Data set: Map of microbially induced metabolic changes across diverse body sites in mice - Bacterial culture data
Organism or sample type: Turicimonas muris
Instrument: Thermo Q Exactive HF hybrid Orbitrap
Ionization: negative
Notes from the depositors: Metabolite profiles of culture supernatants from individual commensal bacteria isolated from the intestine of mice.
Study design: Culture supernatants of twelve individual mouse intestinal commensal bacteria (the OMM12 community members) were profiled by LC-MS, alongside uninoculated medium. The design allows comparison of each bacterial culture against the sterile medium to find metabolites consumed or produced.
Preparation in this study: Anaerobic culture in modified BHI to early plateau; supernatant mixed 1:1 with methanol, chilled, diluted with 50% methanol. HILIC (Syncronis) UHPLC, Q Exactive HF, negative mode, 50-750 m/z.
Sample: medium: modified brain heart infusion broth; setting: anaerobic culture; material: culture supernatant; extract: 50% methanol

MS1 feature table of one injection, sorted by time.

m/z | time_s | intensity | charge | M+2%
199.941 | 116 | 1.1e5 | 1 | -
117.011 | 116 | 5.7e4 | - | -
236.917 | 116 | 1.5e4 | - | -
134.865 | 117 | 3.3e4 | - | -
115.897 | 117 | 1.1e4 | - | -
100.914 | 117 | 3.3e4 | - | -
117.030 | 117 | 2.9e4 | - | -
384.855 | 117 | 1.2e4 | 1 | -
83.025 | 118 | 3.7e4 | - | -
85.999 | 118 | 2.3e4 | - | -
117.042 | 119 | 1.0e5 | - | -
84.009 | 119 | 6.2e4 | - | -
185.006 | 119 | 4.1e4 | - | -
115.944 | 119 | 1.7e4 | - | -
105.960 | 119 | 9.8e4 | - | -
153.868 | 119 | 5.5e4 | - | -
284.931 | 119 | 4.4e4 | 1 | -
155.865 | 119 | 3.6e4 | - | -
527.249 | 119 | 3.4e4 | - | -
75.008 | 122 | 1.7e4 | - | -
178.940 | 122 | 1.2e4 | - | -
144.066 | 122 | 5.0e4 | 1 | -
83.025 | 122 | 4.7e4 | - | -
224.017 | 122 | 1.7e4 | - | -
139.001 | 123 | 5.7e4 | 1 | -
84.009 | 124 | 9.1e4 | - | -
146.927 | 125 | 1.5e4 | - | -
100.926 | 125 | 1.3e4 | - | -
234.819 | 125 | 6.5e4 | - | -
100.926 | 126 | 1.5e4 | - | -
230.102 | 127 | 2.3e4 | 1 | -
236.816 | 128 | 1.8e4 | - | -
202.907 | 128 | 1.4e4 | - | -
212.055 | 128 | 2.4e4 | 1 | -
116.996 | 128 | 2.3e4 | - | -
100.914 | 129 | 1.6e4 | - | -
227.103 | 130 | 2.8e4 | 1 | -
226.119 | 131 | 6.4e4 | - | -
192.066 | 131 | 3.3e4 | 1 | -
235.819 | 131 | 1.4e4 | - | -
209.066 | 131 | 1.2e4 | - | -
200.858 | 132 | 1.0e5 | - | -
190.050 | 132 | 2.3e4 | 1 | -
100.926 | 132 | 1.3e4 | - | -
309.105 | 132 | 1.3e4 | - | -
259.042 | 136 | 2.1e4 | - | -
119.059 | 137 | 1.2e4 | - | -
227.091 | 138 | 1.8e4 | - | -
332.085 | 138 | 1.4e4 | 1 | -
341.043 | 138 | 1.3e4 | - | -
120.038 | 138 | 1.0e5 | 1 | -
218.959 | 138 | 1.0e5 | 1 | 2
59.013 | 138 | 9.6e4 | - | -
117.919 | 138 | 7.2e4 | - | -
451.181 | 138 | 6.3e4 | 1 | -
467.212 | 138 | 5.9e4 | 1 | -
83.025 | 138 | 5.8e4 | - | -
187.021 | 138 | 5.4e4 | - | -
345.129 | 138 | 3.3e4 | 1 | -
201.957 | 138 | 2.8e4 | - | -
325.012 | 138 | 2.8e4 | 1 | -
100.914 | 138 | 2.0e4 | - | -
259.074 | 138 | 1.9e4 | - | -
115.897 | 138 | 1.8e4 | - | -
367.110 | 138 | 1.6e4 | 1 | -
204.050 | 138 | 1.5e4 | - | -
226.084 | 138 | 1.4e4 | - | -
473.163 | 138 | 1.4e4 | 1 | -
452.213 | 138 | 1.2e4 | 1 | -
239.076 | 139 | 2.0e4 | - | -
261.058 | 139 | 1.7e4 | - | -
101.024 | 140 | 2.8e4 | - | -
361.160 | 140 | 2.3e4 | 1 | -
119.058 | 140 | 1.6e4 | - | -
171.040 | 140 | 1.2e4 | - | -
293.074 | 141 | 3.2e4 | - | -
310.103 | 141 | 1.3e4 | - | -
489.194 | 141 | 1.1e4 | - | -
141.019 | 141 | 1.7e4 | - | -
483.244 | 141 | 1.6e4 | 1 | -
326.134 | 143 | 1.5e4 | 1 | -
146.927 | 144 | 1.5e4 | - | -
119.010 | 144 | 1.2e4 | - | -
83.025 | 145 | 5.3e4 | - | -
343.149 | 148 | 5.5e4 | 1 | -
100.914 | 148 | 1.7e4 | - | -
201.858 | 149 | 2.0e4 | - | -
83.025 | 153 | 6.4e4 | - | -
206.081 | 154 | 6.4e4 | 1 | -
202.108 | 157 | 7.8e4 | 1 | -
88.040 | 159 | 6.7e4 | - | -
328.808 | 159 | 2.4e4 | - | -
100.914 | 159 | 1.7e4 | - | -
192.066 | 160 | 9.1e4 | - | -
312.835 | 160 | 8.8e4 | 1 | -
229.118 | 162 | 1.3e4 | - | -
281.086 | 165 | 6.2e4 | 1 | -
260.103 | 165 | 1.5e4 | - | -
295.090 | 165 | 1.1e4 | - | -
235.081 | 165 | 1.1e4 | - | -
100.926 | 166 | 1.5e4 | - | -
190.017 | 168 | 1.6e4 | - | -
100.914 | 168 | 1.5e4 | - | -
83.025 | 169 | 5.7e4 | - | -
198.022 | 170 | 2.1e4 | 1 | -
100.914 | 172 | 1.5e4 | - | -
197.056 | 172 | 9.5e4 | - | -
83.025 | 172 | 5.7e4 | - | -
153.868 | 172 | 3.9e4 | - | -
161.045 | 172 | 2.7e4 | - | -
176.038 | 173 | 5.0e4 | - | -
123.028 | 173 | 3.2e4 | - | -
226.801 | 173 | 1.2e4 | - | -
221.949 | 174 | 2.9e4 | 1 | -
190.011 | 174 | 2.0e4 | - | -
244.027 | 174 | 1.4e4 | - | -
216.087 | 175 | 2.5e4 | - | -
100.926 | 175 | 1.7e4 | - | -
100.914 | 175 | 1.5e4 | - | -
224.802 | 175 | 3.8e4 | - | -
116.035 | 175 | 3.6e4 | - | -
202.907 | 175 | 3.3e4 | - | -
155.873 | 175 | 3.0e4 | - | -
198.022 | 175 | 2.9e4 | - | -
313.049 | 175 | 1.7e4 | 1 | -
157.871 | 175 | 1.3e4 | - | -
184.043 | 175 | 1.2e4 | - | -
155.865 | 176 | 2.8e4 | - | -
57.975 | 178 | 1.8e4 | - | -
204.050 | 179 | 1.3e4 | - | -
188.092 | 179 | 3.6e4 | 1 | -
247.809 | 179 | 1.3e4 | - | -
146.927 | 181 | 1.5e4 | - | -
240.134 | 181 | 1.2e4 | - | -
166.054 | 182 | 3.0e4 | - | -
100.914 | 182 | 1.6e4 | - | -
182.045 | 183 | 1.5e4 | - | -
188.056 | 184 | 4.6e4 | 1 | -
212.936 | 184 | 1.5e4 | - | -
83.025 | 185 | 5.8e4 | - | -
244.075 | 185 | 4.6e4 | - | -
251.947 | 185 | 2.6e4 | 1 | -
100.926 | 185 | 1.4e4 | - | -
96.960 | 187 | 1.4e4 | - | -
309.108 | 188 | 1.6e4 | - | -
83.025 | 190 | 8.9e4 | - | -
471.171 | 190 | 2.5e4 | 1 | -
106.041 | 190 | 1.3e4 | - | -
138.019 | 191 | 3.0e4 | - | -
100.914 | 191 | 1.7e4 | - | -
160.061 | 191 | 1.9e4 | - | -
342.986 | 191 | 1.1e4 | - | -
68.014 | 192 | 1.0e5 | - | -
312.119 | 192 | 4.5e4 | 1 | -
295.090 | 192 | 4.0e4 | 1 | -
334.101 | 192 | 3.1e4 | - | -
147.029 | 192 | 1.7e4 | - | -
139.001 | 193 | 1.9e4 | - | -
139.944 | 194 | 1.1e5 | - | -
84.990 | 194 | 9.4e4 | - | -
135.894 | 194 | 7.2e4 | - | -
184.934 | 194 | 7.1e4 | 1 | -
117.055 | 194 | 6.5e4 | 1 | -
124.001 | 194 | 6.4e4 | - | -
169.025 | 194 | 3.3e4 | - | -
181.939 | 194 | 3.2e4 | - | -
100.926 | 194 | 2.9e4 | - | -
191.007 | 194 | 2.6e4 | - | -
151.996 | 194 | 1.9e4 | - | -
133.014 | 194 | 1.8e4 | - | -
137.024 | 194 | 1.6e4 | - | -
136.051 | 194 | 1.4e4 | - | -
74.962 | 194 | 1.2e4 | - | -
185.948 | 194 | 1.1e4 | - | -
111.020 | 194 | 9.9e4 | 1 | -
110.035 | 194 | 3.9e4 | - | -
251.921 | 194 | 2.8e4 | - | -
311.048 | 194 | 2.2e4 | - | -
259.100 | 194 | 1.9e4 | - | -
333.092 | 194 | 1.6e4 | - | -
136.892 | 194 | 1.5e4 | - | -
280.079 | 194 | 1.3e4 | - | -
279.038 | 195 | 1.1e5 | - | -
281.035 | 195 | 3.0e4 | 1 | -
128.928 | 195 | 1.9e4 | - | -
117.919 | 196 | 1.0e5 | - | -
214.108 | 196 | 3.8e4 | - | -
100.914 | 196 | 3.6e4 | - | -
115.897 | 196 | 2.4e4 | - | -
198.863 | 196 | 2.3e4 | - | -
100.926 | 196 | 2.0e4 | - | -
144.890 | 196 | 1.5e4 | - | -
312.835 | 197 | 1.0e5 | 1 | 5
244.847 | 197 | 7.2e4 | - | -
201.858 | 197 | 5.5e4 | - | -
236.816 | 197 | 3.6e4 | - | -
235.819 | 197 | 2.9e4 | - | -
194.905 | 197 | 2.7e4 | - | -
146.927 | 197 | 2.3e4 | - | -
295.735 | 197 | 1.9e4 | - | -
500.782 | 197 | 1.3e4 | - | -
125.024 | 197 | 1.3e4 | - | -
202.856 | 197 | 1.3e4 | - | -
232.824 | 197 | 1.2e4 | - | -
132.923 | 197 | 1.2e4 | - | -
372.092 | 197 | 1.2e4 | - | -
199.850 | 197 | 1.2e4 | - | -
102.937 | 197 | 3.2e4 | - | -
297.732 | 197 | 2.5e4 | 1 | 63
182.988 | 197 | 2.2e4 | - | -
245.848 | 197 | 1.7e4 | - | -
469.156 | 197 | 1.3e4 | - | -
333.081 | 198 | 8.0e4 | 1 | -
173.925 | 198 | 3.6e4 | - | -
115.944 | 198 | 2.4e4 | - | -
130.087 | 199 | 5.0e4 | - | -
252.084 | 199 | 3.4e4 | 1 | -
117.924 | 199 | 3.0e4 | - | -
337.100 | 199 | 1.9e4 | - | -
398.014 | 199 | 1.6e4 | - | -
144.955 | 199 | 1.4e4 | - | -
474.171 | 199 | 1.3e4 | - | -
118.926 | 199 | 1.2e4 | - | -
212.092 | 200 | 1.1e5 | - | -
309.108 | 200 | 3.2e4 | 1 | -
315.118 | 200 | 2.5e4 | - | -
100.926 | 200 | 2.5e4 | - | -
332.085 | 200 | 1.1e4 | - | -
293.074 | 200 | 3.6e4 | 1 | -
144.891 | 200 | 1.5e4 | - | -
182.006 | 201 | 2.1e4 | - | -
263.102 | 202 | 2.5e4 | - | -
261.063 | 202 | 2.0e4 | - | -
310.103 | 202 | 1.9e4 | - | -
250.107 | 202 | 1.5e4 | - | -
219.076 | 202 | 1.5e4 | - | -
437.166 | 202 | 1.3e4 | - | -
279.058 | 202 | 3.2e4 | 1 | -
115.943 | 202 | 2.4e4 | - | -
144.955 | 202 | 1.6e4 | - | -
318.069 | 202 | 1.3e4 | - | -
243.043 | 202 | 1.3e4 | - | -
100.952 | 203 | 3.6e4 | 1 | -
325.139 | 203 | 1.2e4 | - | -
100.915 | 205 | 3.4e4 | - | -
100.926 | 205 | 2.6e4 | - | -
198.807 | 205 | 1.1e4 | - | -
218.102 | 206 | 8.4e4 | - | -
115.897 | 206 | 2.2e4 | - | -
109.999 | 207 | 3.0e4 | - | -
246.846 | 207 | 2.7e4 | - | -
244.849 | 207 | 2.5e4 | - | -
281.074 | 207 | 1.8e4 | - | -
329.134 | 208 | 4.9e4 | 1 | -
121.981 | 208 | 3.4e4 | - | -
250.071 | 208 | 1.6e4 | - | -
209.066 | 208 | 1.1e4 | - | -
212.055 | 208 | 3.3e4 | - | -
224.802 | 208 | 3.2e4 | - | -
107.956 | 208 | 1.8e4 | - | -
157.025 | 209 | 2.4e4 | - | -
158.045 | 209 | 1.5e4 | - | -
380.712 | 209 | 1.3e4 | - | -
100.926 | 210 | 2.2e4 | - | -
117.919 | 211 | 8.0e4 | - | -
93.009 | 211 | 1.3e4 | - | -
289.742 | 211 | 1.3e4 | - | -
226.829 | 211 | 6.3e4 | - | -
266.063 | 211 | 3.6e4 | - | -
198.076 | 211 | 2.9e4 | - | -
116.071 | 211 | 1.9e4 | - | -
287.745 | 211 | 1.2e4 | - | -
118.926 | 211 | 1.2e4 | - | -
240.134 | 212 | 8.6e4 | 1 | -
160.061 | 213 | 4.1e4 | - | -
100.926 | 213 | 2.8e4 | - | -
144.045 | 213 | 1.5e4 | - | -
273.901 | 213 | 1.3e4 | - | -
103.040 | 214 | 5.9e4 | - | -
98.949 | 214 | 2.6e4 | - | -
59.996 | 214 | 1.4e4 | - | -
61.988 | 214 | 5.8e4 | - | -
96.960 | 214 | 5.4e4 | - | -
124.954 | 214 | 3.0e4 | - | -
274.118 | 214 | 1.8e4 | - | -
100.926 | 215 | 2.8e4 | - | -
243.080 | 215 | 1.9e4 | - | -
146.927 | 215 | 1.5e4 | - | -
129.019 | 216 | 5.6e4 | - | -
83.025 | 216 | 4.5e4 | - | -
346.103 | 216 | 1.4e4 | - | -
174.076 | 217 | 2.9e4 | - | -
238.020 | 217 | 1.4e4 | - | -
220.064 | 217 | 1.2e4 | - | -
173.045 | 218 | 2.4e4 | - | -
222.810 | 218 | 2.3e4 | - | -
100.952 | 218 | 2.3e4 | - | -
115.944 | 218 | 1.6e4 | - | -
102.019 | 219 | 5.6e4 | - | -
272.103 | 219 | 3.4e4 | - | -
93.009 | 220 | 2.8e4 | - | -
107.025 | 220 | 3.4e4 | - | -
151.060 | 220 | 1.5e4 | - | -
267.059 | 221 | 9.2e4 | 1 | -
94.004 | 221 | 8.5e4 | - | -
379.134 | 221 | 5.5e4 | 1 | -
399.150 | 221 | 3.0e4 | 1 | -
306.069 | 221 | 2.6e4 | - | -
258.108 | 221 | 2.6e4 | - | -
298.996 | 221 | 2.6e4 | - | -
221.053 | 221 | 2.4e4 | - | -
318.108 | 221 | 2.3e4 | 1 | -
284.087 | 221 | 2.3e4 | - | -
155.082 | 221 | 2.3e4 | - | -
174.040 | 221 | 2.2e4 | - | -
296.955 | 221 | 1.9e4 | - | -
200.069 | 221 | 1.8e4 | - | -
241.079 | 221 | 1.6e4 | - | -
311.085 | 221 | 1.5e4 | - | -
373.171 | 221 | 1.3e4 | - | -
139.051 | 221 | 1.1e4 | - | -
250.950 | 222 | 6.5e4 | - | -
257.030 | 222 | 1.6e4 | - | -
236.092 | 222 | 5.8e4 | 1 | -
224.055 | 222 | 2.2e4 | - | -
138.055 | 222 | 1.4e4 | - | -
196.072 | 222 | 1.2e4 | - | -
108.020 | 222 | 1.1e4 | - | -
152.022 | 223 | 3.1e4 | - | -
89.009 | 223 | 1.8e4 | - | -
155.034 | 224 | 6.2e4 | - | -
236.041 | 224 | 3.7e4 | - | -
231.043 | 224 | 1.7e4 | - | -
306.093 | 225 | 5.3e4 | 1 | -
219.012 | 225 | 2.4e4 | - | -
119.036 | 225 | 1.9e4 | - | -
100.952 | 225 | 1.5e4 | - | -
173.007 | 225 | 1.5e4 | - | -
150.991 | 225 | 1.5e4 | - | -
169.007 | 225 | 9.7e4 | 1 | -
116.035 | 225 | 7.2e4 | - | -
367.149 | 225 | 1.1e4 | - | -
317.124 | 227 | 1.1e4 | - | -
176.874 | 227 | 3.7e4 | - | -
231.076 | 227 | 2.5e4 | - | -
115.944 | 227 | 1.1e4 | - | -
269.853 | 228 | 2.2e4 | - | -
215.103 | 229 | 3.8e4 | 1 | -
247.108 | 229 | 1.6e4 | - | -
89.008 | 230 | 2.1e4 | - | -
285.054 | 230 | 1.4e4 | - | -
93.009 | 230 | 6.8e4 | - | -
151.947 | 230 | 1.1e4 | - | -
93.045 | 231 | 1.0e5 | - | -
222.810 | 231 | 6.9e4 | - | -
267.856 | 231 | 3.5e4 | - | -
225.914 | 231 | 3.3e4 | - | -
148.007 | 231 | 2.4e4 | - | -
162.838 | 231 | 2.1e4 | - | -
309.173 | 231 | 1.9e4 | - | -
297.934 | 231 | 1.6e4 | - | -
159.077 | 232 | 9.4e4 | - | -
129.016 | 232 | 3.4e4 | - | -
230.066 | 232 | 2.2e4 | - | -
193.071 | 233 | 1.4e4 | - | -
290.862 | 234 | 4.4e4 | - | -
249.807 | 234 | 2.6e4 | - | -
299.033 | 234 | 1.9e4 | - | -
229.047 | 234 | 1.9e4 | - | -
292.859 | 234 | 1.2e4 | - | -
256.093 | 235 | 5.5e4 | 1 | -
245.817 | 235 | 3.5e4 | - | -
156.066 | 235 | 2.4e4 | - | -
160.841 | 235 | 2.3e4 | - | -
325.118 | 235 | 2.1e4 | 1 | -
283.102 | 235 | 1.4e4 | - | -
246.064 | 235 | 1.4e4 | - | -
286.092 | 235 | 1.3e4 | - | -
236.894 | 235 | 1.2e4 | - | -
293.178 | 236 | 3.9e4 | - | -
313.868 | 236 | 3.3e4 | - | -
182.873 | 236 | 2.3e4 | - | -
251.851 | 236 | 1.8e4 | - | -
97.968 | 236 | 1.8e4 | - | -
121.913 | 236 | 1.6e4 | - | -
265.828 | 236 | 1.4e4 | - | -
206.854 | 236 | 9.0e4 | - | -
229.860 | 236 | 7.6e4 | - | -
155.906 | 236 | 7.0e4 | - | -
262.833 | 236 | 4.7e4 | - | -
285.839 | 236 | 4.5e4 | - | -
183.847 | 236 | 4.3e4 | - | -
186.903 | 236 | 3.6e4 | - | -
274.857 | 236 | 3.6e4 | - | -
203.905 | 236 | 3.5e4 | - | -
268.821 | 236 | 3.3e4 | - | -
200.880 | 236 | 2.9e4 | - | -
239.827 | 236 | 2.6e4 | - | -
185.844 | 236 | 2.5e4 | - | -
208.851 | 236 | 2.4e4 | - | -
